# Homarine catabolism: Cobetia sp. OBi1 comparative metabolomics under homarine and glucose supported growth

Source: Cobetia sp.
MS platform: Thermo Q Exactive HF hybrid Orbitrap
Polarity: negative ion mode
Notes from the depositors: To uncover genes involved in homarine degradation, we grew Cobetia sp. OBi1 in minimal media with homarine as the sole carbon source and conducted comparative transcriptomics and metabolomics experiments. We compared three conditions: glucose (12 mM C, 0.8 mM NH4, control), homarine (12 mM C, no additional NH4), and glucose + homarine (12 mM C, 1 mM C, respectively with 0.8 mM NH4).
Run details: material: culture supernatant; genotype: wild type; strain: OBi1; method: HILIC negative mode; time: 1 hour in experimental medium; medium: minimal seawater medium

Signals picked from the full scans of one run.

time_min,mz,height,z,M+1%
14.08,138.067,2.3e5,-,-
14.08,172.062,1.6e5,-,-
14.08,69.008,1.4e5,-,-
14.08,227.138,1.3e5,-,-
14.08,133.059,1.2e5,-,-
14.08,140.046,1.1e5,-,-
14.08,96.008,1.1e5,-,-
14.08,200.094,9.7e4,-,-
14.08,121.044,9.7e4,-,-
14.08,102.055,9.5e4,-,-
14.08,82.960,6.0e4,-,-
14.08,356.890,5.8e4,-,-
14.09,374.900,1.1e5,-,-
14.09,249.970,7.4e4,-,-
14.11,252.915,3.6e5,-,-
14.11,270.926,3.1e5,-,-
14.11,166.965,1.5e5,-,-
14.14,194.906,4.2e5,-,-
14.14,272.884,1.3e5,-,-
14.14,348.903,9.6e4,-,-
14.14,293.177,8.5e4,-,-
14.14,192.910,7.9e4,-,-
14.14,239.088,6.1e4,-,-
14.16,136.948,6.0e4,-,-
14.17,158.934,1.6e5,-,-
14.17,61.009,1.1e5,-,-
14.17,115.003,6.9e4,-,-
14.19,96.008,1.4e5,-,-
14.19,237.125,9.6e4,-,-
14.19,224.906,8.9e4,-,-
14.19,235.954,8.1e4,-,-
14.19,78.966,5.4e4,-,-
14.21,195.906,6.8e4,-,-
14.21,176.932,6.0e4,-,-
14.21,339.201,5.6e4,-,-
14.22,154.947,2.1e5,-,-
14.22,61.002,1.8e5,-,-
14.22,238.095,1.3e5,-,-
14.22,173.957,9.8e4,-,-
14.22,174.954,7.5e4,-,-
14.22,124.056,5.1e4,-,-
14.22,113.023,4.9e4,-,-
14.25,92.033,5.5e4,-,-
14.27,150.067,3.4e5,-,-
14.27,108.019,2.4e5,-,-
14.27,228.089,1.0e5,-,-
14.27,84.019,9.0e4,-,-
14.27,138.030,7.9e4,-,-
14.27,123.019,7.8e4,-,-
14.27,76.987,7.0e4,-,-
14.27,232.925,6.6e4,-,-
14.27,135.030,5.8e4,-,-
14.27,174.067,5.5e4,-,-
14.32,204.089,7.9e4,-,-
14.34,144.975,7.0e4,-,-
14.35,227.141,8.4e4,-,-
14.38,142.040,5.4e4,-,-
14.40,61.027,8.4e4,-,-
14.40,63.961,5.7e4,-,-
14.40,112.014,5.4e4,-,-
14.41,136.051,4.8e5,-,-
14.41,122.035,4.6e5,-,-
14.41,107.043,4.1e5,-,-
14.41,90.009,3.3e5,-,-
14.41,149.046,2.7e5,-,-
14.41,121.040,2.5e5,-,-
14.41,177.078,2.3e5,-,-
14.41,160.062,1.1e5,-,-
14.41,69.008,1.1e5,-,-
14.41,151.051,9.0e4,-,-
14.43,141.000,3.1e5,-,-
14.43,111.937,7.5e4,-,-
14.43,120.019,6.7e4,-,-
14.43,339.200,5.6e4,-,-
14.43,248.080,5.1e4,-,-
14.45,411.058,6.5e4,-,-
14.45,166.957,6.4e4,-,-
14.46,135.056,1.4e5,-,-
14.46,94.004,1.1e5,-,-
14.46,110.043,1.1e5,-,-
14.46,108.056,9.3e4,-,-
14.46,161.083,9.0e4,-,-
14.46,189.041,7.2e4,-,-
14.46,135.067,7.0e4,-,-
14.46,174.078,6.1e4,-,-
14.48,123.055,3.3e5,-,-
14.48,107.024,2.4e5,-,-
14.48,65.997,2.0e5,-,-
14.48,212.132,1.1e5,-,-
14.48,139.051,1.0e5,-,-
14.50,171.067,4.5e5,-,-
14.50,118.040,4.2e5,-,-
14.50,134.035,4.1e5,-,-
14.50,61.001,3.5e5,-,-
14.50,133.051,3.0e5,-,-
14.50,186.078,2.8e5,-,-
14.50,147.067,2.6e5,-,-
14.50,175.062,2.5e5,-,-
14.50,189.078,2.1e5,-,-
14.50,162.067,1.9e5,-,-
14.50,160.051,1.8e5,-,-
14.50,198.079,1.7e5,-,-
14.50,190.073,1.7e5,-,-
14.50,202.073,1.7e5,-,-
14.50,161.046,1.6e5,-,-
14.50,225.089,1.5e5,-,-
14.50,210.079,1.4e5,-,-
14.50,184.063,1.4e5,-,-
14.50,185.083,1.3e5,-,-
14.50,133.040,1.2e5,-,-
14.50,158.047,1.1e5,-,-
14.50,108.039,1.0e5,-,-
14.50,119.061,9.7e4,-,-
14.50,200.058,8.3e4,-,-
14.50,112.039,7.7e4,-,-
14.50,72.992,7.2e4,-,-
14.50,176.083,7.1e4,-,-
14.50,230.105,5.7e4,-,-
14.50,159.030,5.3e4,-,-
14.51,164.082,1.0e5,-,-
14.51,191.057,7.4e4,-,-
14.51,158.016,7.3e4,-,-
14.53,336.899,7.9e4,-,-
14.54,148.113,1.0e5,-,-
14.54,188.939,7.3e4,-,-
14.56,88.987,8.1e4,-,-
14.60,228.932,8.7e4,-,-
14.60,195.906,4.9e4,-,-
14.64,195.992,1.4e5,-,-
14.64,225.089,8.1e4,-,-
14.67,293.177,7.1e4,-,-
14.68,175.024,9.4e4,-,-
14.70,212.018,1.1e5,-,-
14.70,110.043,8.3e4,-,-
14.70,152.035,8.3e4,-,-
14.70,196.063,7.2e4,-,-
14.70,142.040,6.5e4,-,-
14.70,123.988,5.9e4,-,-
14.71,227.139,9.6e4,-,-
14.71,63.961,5.6e4,-,-
14.73,174.067,5.6e4,-,-
14.75,135.035,6.8e4,-,-
14.75,159.011,6.5e4,-,-
14.76,206.163,7.5e4,-,-
14.76,82.960,5.8e4,-,-
14.76,101.035,5.5e4,-,-
14.76,172.970,5.0e4,-,-
14.79,240.871,6.5e4,-,-
14.81,166.957,9.0e4,-,-
14.81,61.036,6.1e4,-,-
14.82,61.009,7.4e4,-,-
14.82,280.904,7.3e4,-,-
14.82,117.091,6.4e4,-,-
14.82,191.094,5.2e4,-,-
14.84,228.089,9.1e4,-,-
14.84,89.013,9.1e4,-,-
14.84,183.067,9.0e4,-,-
14.84,184.062,8.5e4,-,-
14.84,249.970,7.7e4,-,-
14.84,200.094,7.6e4,-,-
14.84,188.057,7.0e4,-,-
14.84,203.093,6.4e4,-,-
14.84,230.105,6.3e4,-,-
14.87,172.062,1.5e5,-,-
14.87,140.046,6.2e4,-,-
14.87,123.019,5.2e4,-,-
14.87,110.024,5.1e4,-,-
14.89,66.009,2.5e5,-,-
14.89,258.922,1.8e5,-,-
14.89,108.056,7.0e4,-,-
14.89,165.078,6.8e4,-,-
14.89,158.934,6.0e4,-,-
14.90,186.933,5.5e4,-,-
14.90,118.008,5.1e4,-,-
14.92,136.948,9.0e4,-,-
14.92,82.960,6.4e4,-,-
14.93,107.037,5.6e4,-,-
14.93,101.035,4.8e4,-,-
14.98,157.011,1.6e5,-,-
14.98,71.013,8.0e4,-,-
15.00,158.016,6.9e4,-,-
15.00,116.959,4.8e4,-,-
15.01,239.088,6.2e4,-,-
15.01,328.926,6.0e4,-,-
15.01,88.987,5.9e4,-,-
15.03,227.140,7.7e4,-,-
15.03,144.975,6.3e4,-,-
15.03,280.905,5.2e4,-,-
15.03,172.970,4.9e4,-,-
15.04,298.914,1.4e5,-,-
15.04,320.896,1.0e5,-,-
15.09,127.050,5.2e4,-,-
15.09,107.037,5.1e4,-,-
15.11,220.936,8.5e4,-,-
15.12,100.985,3.0e5,-,-
15.15,212.133,7.5e4,-,-
15.17,122.035,4.6e5,-,-
15.17,175.062,4.3e5,-,-
15.17,118.040,4.3e5,-,-
15.17,66.009,4.3e5,-,-
